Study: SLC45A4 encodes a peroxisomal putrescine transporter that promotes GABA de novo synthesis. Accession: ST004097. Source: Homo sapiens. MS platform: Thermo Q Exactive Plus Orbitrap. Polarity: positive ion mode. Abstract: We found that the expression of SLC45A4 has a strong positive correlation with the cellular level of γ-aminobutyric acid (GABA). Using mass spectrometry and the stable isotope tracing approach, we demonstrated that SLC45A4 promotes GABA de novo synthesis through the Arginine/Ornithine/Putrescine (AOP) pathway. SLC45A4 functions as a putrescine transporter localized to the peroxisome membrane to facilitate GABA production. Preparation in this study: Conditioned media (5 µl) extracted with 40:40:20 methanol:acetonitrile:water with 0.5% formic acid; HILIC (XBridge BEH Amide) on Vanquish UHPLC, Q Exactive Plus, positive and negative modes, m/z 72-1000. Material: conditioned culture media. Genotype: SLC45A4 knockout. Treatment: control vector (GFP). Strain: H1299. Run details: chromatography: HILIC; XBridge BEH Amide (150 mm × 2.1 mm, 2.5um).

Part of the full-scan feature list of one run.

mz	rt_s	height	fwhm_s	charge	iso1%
221.007	350	1.0e5	10	-	-
219.039	350	4.2e4	6	-	-
193.012	351	1.2e5	11	-	-
242.029	351	7.9e4	6	-	-
236.018	351	5.4e4	7	-	-
470.910	351	5.4e4	2	-	-
263.146	351	5.1e4	6	-	-
247.058	351	1.7e5	13	-	-
196.023	351	1.5e5	5	-	-
100.087	351	1.2e5	34	-	-
252.171	351	1.2e5	19	-	-
157.170	351	8.5e4	51	-	-
141.066	351	4.6e4	4	-	-
177.018	351	4.7e4	6	-	-
160.097	351	4.5e4	3	-	-
126.991	352	9.1e4	12	-	-
226.017	352	6.6e4	3	-	-
454.936	352	6.3e4	4	-	-
203.032	352	9.1e4	9	-	-
178.108	352	4.3e4	36	-	-
224.128	352	1.5e5	42	-	-
553.117	352	1.5e5	5	-	-
575.099	352	1.2e5	4	-	-
269.018	352	1.1e5	16	-	-
112.112	352	9.7e4	26	-	-
591.073	352	7.6e4	3	-	-
121.040	352	6.6e4	8	-	-
375.030	352	6.5e4	5	-	-
398.970	352	4.8e4	2	-	-
226.165	353	4.7e4	4	-	-
230.140	353	4.4e4	2	-	-
559.124	353	9.4e4	6	-	-
99.091	353	6.1e4	4	-	-
157.083	353	6.0e4	5	-	-
161.165	353	5.9e4	39	-	-
163.112	353	5.5e4	9	-	-
227.187	353	8.6e4	26	-	-
606.370	353	5.9e4	4	-	-
304.285	353	5.8e4	29	-	-
335.182	354	9.5e4	12	-	-
348.157	354	8.7e4	8	-	-
380.254	354	4.9e4	2	-	-
183.113	354	4.4e4	10	-	-
242.105	354	2.4e5	7	-	-
237.091	354	1.5e5	6	-	-
284.164	354	1.3e5	6	-	-
535.883	354	1.1e5	17	-	-
375.099	354	6.4e4	4	-	-
564.359	354	5.4e4	3	-	-
158.097	354	5.4e4	2	-	-
192.123	354	5.1e4	10	-	-
244.191	354	4.8e4	3	-	-
309.217	354	4.4e4	2	-	-
116.090	354	4.3e4	2	-	-
490.270	354	1.1e5	6	-	-
111.067	354	7.4e4	53	-	-
385.278	354	4.5e4	4	-	-
615.085	354	4.5e4	3	-	-
238.165	354	4.3e4	4	-	-
574.911	355	1.0e5	8	-	-
518.317	355	8.1e4	13	-	-
353.185	355	7.7e4	6	-	-
538.119	355	7.1e4	3	-	-
313.154	355	7.1e4	5	-	-
332.982	355	6.3e4	6	-	-
416.286	355	6.1e4	16	-	-
117.066	355	5.4e4	2	-	-
86.061	355	5.2e4	3	-	-
460.275	355	5.0e4	4	-	-
496.178	355	4.9e4	3	-	-
73.029	355	4.8e4	93	-	-
753.255	355	2.3e5	4	1	31
401.207	355	2.1e5	15	1	28
588.959	355	1.7e5	12	-	-
420.279	355	1.7e5	11	-	-
275.047	355	1.6e5	5	-	-
715.304	355	1.5e5	4	1	33
392.171	355	1.3e5	7	-	-
595.933	355	1.1e5	10	-	-
327.133	355	9.8e4	5	-	-
775.239	355	8.7e4	5	-	-
256.133	355	8.6e4	5	-	-
402.233	355	7.7e4	16	-	-
376.987	355	7.7e4	7	-	-
302.101	355	7.5e4	19	-	-
592.939	355	6.1e4	5	-	-
141.066	355	5.8e4	11	-	-
457.116	355	5.5e4	5	-	-
107.071	355	5.4e4	125	-	-
636.416	355	5.0e4	10	-	-
389.258	355	4.5e4	12	-	-
281.056	355	2.2e5	6	-	-
501.182	355	1.1e5	6	-	-
301.205	355	8.2e4	16	-	-
348.112	355	8.1e4	5	-	-
255.098	355	7.4e4	8	-	-
340.165	355	6.2e4	6	-	-
294.206	355	5.2e4	6	-	-
267.181	355	4.5e4	2	-	-
143.118	356	6.3e4	66	-	-
134.118	356	5.7e4	52	-	-
281.064	356	5.2e4	4	-	-
151.197	356	8.9e4	26	-	-
146.118	356	5.7e4	45	-	-
155.118	356	4.6e4	6	-	-
258.065	356	1.3e5	7	-	-
98.072	356	7.8e4	53	-	-
131.071	356	7.7e4	63	-	-
553.913	356	7.7e4	17	-	-
155.076	356	5.9e4	17	-	-
249.575	356	5.6e4	3	-	-
123.100	356	4.4e4	6	-	-
214.988	357	2.0e5	50	-	-
295.025	357	1.8e5	9	-	-
240.028	357	1.8e5	51	-	-
521.170	357	1.2e5	7	-	-
297.021	357	1.1e5	7	-	-
226.129	357	9.8e4	13	-	-
338.048	357	8.2e4	9	-	-
325.197	357	8.1e4	12	-	-
253.128	357	7.9e4	13	-	-
576.911	357	7.4e4	16	-	-
202.144	357	6.0e4	9	-	-
212.165	357	5.9e4	11	-	-
157.050	357	5.6e4	5	-	-
567.940	357	5.5e4	3	-	-
229.062	357	5.4e4	4	-	-
161.081	357	5.2e4	1	-	-
342.212	357	4.9e4	4	-	-
242.007	357	4.4e4	4	-	-
336.052	357	1.8e5	8	-	-
591.938	357	1.7e5	7	-	-
254.160	357	9.8e4	16	-	-
350.149	357	8.9e4	6	-	-
550.912	357	8.3e4	9	-	-
573.911	357	7.7e4	8	-	-
610.932	357	7.7e4	9	-	-
152.071	357	6.9e4	53	-	-
520.334	357	6.9e4	16	-	-
145.097	357	6.6e4	17	-	-
380.254	357	6.4e4	7	-	-
304.285	357	6.4e4	9	-	-
222.113	357	6.2e4	13	-	-
337.074	357	6.1e4	8	-	-
361.013	357	5.7e4	7	-	-
167.118	357	5.6e4	8	-	-
183.010	357	5.4e4	10	-	-
592.390	357	5.4e4	12	-	-
223.059	357	5.3e4	12	-	-
174.113	357	5.2e4	15	-	-
277.204	357	5.0e4	3	-	-
252.189	357	4.9e4	8	-	-
221.140	357	1.6e5	18	-	-
198.098	357	1.1e5	12	-	-
396.166	357	1.0e5	7	-	-
339.060	357	9.7e4	13	-	-
562.344	357	8.0e4	12	-	-
201.997	357	7.4e4	52	-	-
548.364	357	7.3e4	10	-	-
254.124	357	6.9e4	22	-	-
227.139	357	6.1e4	8	-	-
188.128	357	6.0e4	13	-	-
474.291	357	5.6e4	15	-	-
317.007	357	5.6e4	7	-	-
272.171	357	5.4e4	11	-	-
170.137	357	5.3e4	14	-	-
382.139	357	2.0e5	6	-	-
358.207	357	1.1e5	15	-	-
372.223	357	1.1e5	15	-	-
117.030	357	6.9e4	32	-	-
162.113	357	6.7e4	10	-	-
359.056	357	6.1e4	12	-	-
345.231	357	5.5e4	13	-	-
178.072	357	5.4e4	8	-	-
192.123	357	4.9e4	7	-	-
327.153	357	4.9e4	3	-	-
253.175	357	4.8e4	2	-	-
394.353	357	4.7e4	8	-	-
240.152	357	4.5e4	12	-	-
305.146	357	4.5e4	3	-	-
156.102	357	4.3e4	3	-	-
263.061	358	1.5e5	10	-	-
141.041	358	1.4e5	10	-	-
259.073	358	8.7e4	6	-	-
459.102	358	7.8e4	10	-	-
264.087	358	7.5e4	6	-	-
437.291	358	5.4e4	5	-	-
103.087	358	5.2e4	10	-	-
282.191	358	4.8e4	7	-	-
207.159	358	4.6e4	9	-	-
129.102	358	1.9e5	20	-	-
579.908	358	6.3e4	16	-	-
182.102	358	4.3e4	6	-	-
248.170	358	9.6e4	54	-	-
221.078	358	7.7e4	14	-	-
158.067	358	7.4e4	12	-	-
250.058	358	5.8e4	6	-	-
314.181	359	1.6e5	16	-	-
234.170	359	8.7e4	16	-	-
313.257	359	8.1e4	52	-	-
240.181	359	6.3e4	18	-	-
123.085	359	6.0e4	8	-	-
310.222	359	5.2e4	9	-	-
185.165	359	4.6e4	8	-	-
181.170	359	1.7e5	62	-	-
209.102	359	1.4e5	14	-	-
416.249	359	7.8e4	17	-	-
241.148	359	5.5e4	2	-	-
96.056	359	5.3e4	11	-	-
407.075	359	5.2e4	5	-	-
226.165	359	5.1e4	2	-	-
438.379	359	5.1e4	6	-	-
117.091	359	4.8e4	6	-	-
117.066	359	4.2e4	6	-	-
139.050	359	1.7e5	48	-	-
186.062	359	1.6e5	18	-	-
252.144	359	1.4e5	15	-	-
175.097	359	9.0e4	16	-	-
90.056	359	7.6e4	15	-	-
200.128	359	6.6e4	17	-	-
297.217	359	5.5e4	8	-	-
391.102	359	5.4e4	3	-	-
160.097	359	5.0e4	8	-	-
178.108	359	4.6e4	9	-	-
342.239	359	4.4e4	5	-	-
185.129	359	4.2e4	5	-	-
320.065	360	1.7e5	12	-	-
206.067	360	5.9e4	9	-	-
124.076	360	5.4e4	9	-	-
230.140	360	4.6e4	8	-	-
237.144	360	4.6e4	5	-	-
270.155	360	1.6e5	13	-	-
143.056	360	7.5e4	11	-	-
130.061	360	7.0e4	12	-	-
100.051	360	6.7e4	55	-	-
180.087	360	6.0e4	14	-	-
84.056	360	5.6e4	9	-	-
235.118	360	5.3e4	10	-	-
168.102	360	5.1e4	9	-	-
230.248	360	4.7e4	6	-	-
86.061	360	4.4e4	7	-	-
127.123	360	5.6e4	10	-	-
140.057	360	5.2e4	7	-	-
227.089	360	5.2e4	7	-	-
89.054	361	4.7e4	6	-	-
116.107	361	8.3e4	18	-	-
385.090	361	6.7e4	10	-	-
93.022	361	5.1e4	7	-	-
253.044	362	7.9e4	8	-	-
260.044	362	5.9e4	44	-	-
201.026	362	5.5e4	45	-	-
200.034	362	5.4e4	5	-	-
121.040	362	4.8e4	6	-	-
183.051	362	7.6e4	11	-	-
110.060	362	5.9e4	9	-	-
194.154	362	5.3e4	6	-	-
75.100	362	4.5e4	6	-	-
269.090	362	4.4e4	4	-	-
256.024	362	4.2e4	2	-	-
187.058	363	8.7e4	12	-	-
155.118	363	4.8e4	3	-	-
257.100	363	2.2e5	9	-	-
205.033	363	1.1e5	7	-	-
111.017	363	1.0e5	8	-	-
249.050	363	6.9e4	7	-	-
178.022	363	6.7e4	6	-	-
197.968	363	6.1e4	7	-	-
220.044	363	5.6e4	6	-	-
301.021	363	5.2e4	7	-	-
361.042	363	4.4e4	3	-	-
264.060	363	4.4e4	2	-	-
166.055	363	4.3e4	4	-	-
182.978	364	1.1e5	3	-	-
180.049	364	8.7e4	6	-	-
254.005	364	6.1e4	3	-	-
153.103	364	4.6e4	4	-	-
181.994	364	2.3e5	6	-	-
422.988	364	4.5e4	2	-	-
120.056	364	4.3e4	8	-	-
231.084	364	2.1e5	8	-	-
239.127	364	1.3e5	4	-	-
323.063	365	4.6e4	2	-	-
275.110	365	1.9e5	3	-	-
319.137	365	1.3e5	3	-	-
160.181	365	6.5e4	26	-	-
363.163	365	5.8e4	2	-	-
129.139	365	1.7e5	26	-	-
358.918	366	1.2e5	3	-	-
289.162	366	8.2e4	3	-	-
290.853	366	7.5e4	2	-	-
286.942	366	6.6e4	2	-	-
279.939	366	5.1e4	1	-	-
302.974	366	1.7e5	5	-	-
155.964	366	1.7e5	7	-	-
215.978	366	1.3e5	5	-	-
224.881	366	1.2e5	3	-	-
340.882	366	1.2e5	2	-	-
630.867	366	7.5e4	1	-	-
213.110	366	6.4e4	2	-	-
577.871	366	5.9e4	2	-	-
129.077	366	2.0e5	31	-	-
274.936	366	1.3e5	3	-	-
286.126	366	1.1e5	4	-	-
216.129	366	1.0e5	3	-	-
617.887	366	7.2e4	3	-	-
163.112	366	6.2e4	12	-	-
74.061	366	5.7e4	67	-	-
174.082	367	2.2e5	6	-	-
139.012	367	1.9e5	2	-	-
524.904	367	1.4e5	3	-	-
252.929	367	1.4e5	3	-	-
544.907	367	1.3e5	4	-	-
237.967	367	1.2e5	6	-	-
526.884	367	1.2e5	3	-	-
333.152	367	1.2e5	6	-	-
360.924	367	9.8e4	2	-	-
157.084	367	9.5e4	8	-	-
484.886	367	8.9e4	1	-	-
548.865	367	8.1e4	2	-	-
211.960	367	6.1e4	2	-	-
399.178	367	2.3e5	2	-	-
197.090	367	1.8e5	14	-	-
522.923	367	1.7e5	5	-	-
462.904	367	1.6e5	4	-	-
212.936	367	1.4e5	3	-	-
172.058	367	1.3e5	4	-	-
202.944	367	1.0e5	3	-	-
546.886	367	9.6e4	2	-	-
262.113	367	9.5e4	4	-	-
321.981	367	9.2e4	2	-	-
204.968	367	6.6e4	2	-	-
233.099	367	1.9e5	16	-	-
400.903	367	1.8e5	3	-	-
289.126	367	1.4e5	4	-	-
177.038	367	1.3e5	3	-	-
422.885	367	1.3e5	2	-	-
306.884	367	1.3e5	1	-	-
356.913	367	1.2e5	3	-	-
377.946	367	1.2e5	2	-	-
242.100	367	9.8e4	6	-	-
323.003	367	9.7e4	3	-	-
129.000	367	9.1e4	2	-	-
229.963	367	7.6e4	3	-	-
156.042	367	2.4e5	2	-	-
446.956	367	2.0e5	4	-	-
419.970	367	1.9e5	16	-	-
438.917	367	1.8e5	4	-	-
708.913	367	1.6e5	3	-	-
304.008	367	1.3e5	7	-	-
313.235	367	1.2e5	3	-	-
259.115	367	1.0e5	5	-	-
532.952	368	1.9e5	4	-	-
604.924	368	1.7e5	4	-	-
242.962	368	1.3e5	4	-	-
212.004	368	1.3e5	2	-	-
338.108	368	1.3e5	6	-	-
245.136	368	1.2e5	3	-	-
329.168	368	1.1e5	3	-	-
668.893	368	1.1e5	1	-	-
191.115	368	1.1e5	3	-	-
790.915	368	1.0e5	2	-	-
104.009	368	9.3e4	3	-	-
526.964	368	2.4e5	13	-	-
592.939	368	2.4e5	2	-	-
268.863	368	2.0e5	2	-	-
750.896	368	1.6e5	2	-	-
365.073	368	1.5e5	7	-	-
482.906	368	1.3e5	4	-	-
228.121	368	7.5e4	3	-	-
686.925	368	2.3e5	10	-	-
682.972	368	1.9e5	8	-	-
599.854	368	1.4e5	4	-	-
385.210	368	1.2e5	6	-	-
465.207	369	2.3e5	16	-	-
739.905	369	1.6e5	3	-	-
604.954	369	1.6e5	4	-	-
308.933	369	1.4e5	4	-	-
632.927	369	1.0e5	2	-	-
146.075	369	8.5e4	3	-	-
727.926	369	2.4e5	2	-	-
832.899	369	2.4e5	7	-	-
608.966	369	2.1e5	11	-	-
141.072	369	2.1e5	10	-	-
492.908	369	2.1e5	2	-	-
787.958	369	2.0e5	8	-	-
859.972	369	1.9e5	2	-	-
386.077	369	1.9e5	2	-	-
727.437	369	1.7e5	2	-	-
696.958	369	1.5e5	2	-	-
322.970	369	1.4e5	6	-	-
487.189	369	1.3e5	4	-	-
326.913	369	1.2e5	2	-	-
501.974	369	1.1e5	4	-	-
301.141	369	1.0e5	5	-	-
225.205	369	9.4e4	2	-	-
526.932	369	9.4e4	2	-	-
354.009	369	2.3e5	6	-	-
765.989	369	2.2e5	4	-	-
107.967	370	2.3e5	43	-	-
350.791	370	2.0e5	2	-	-
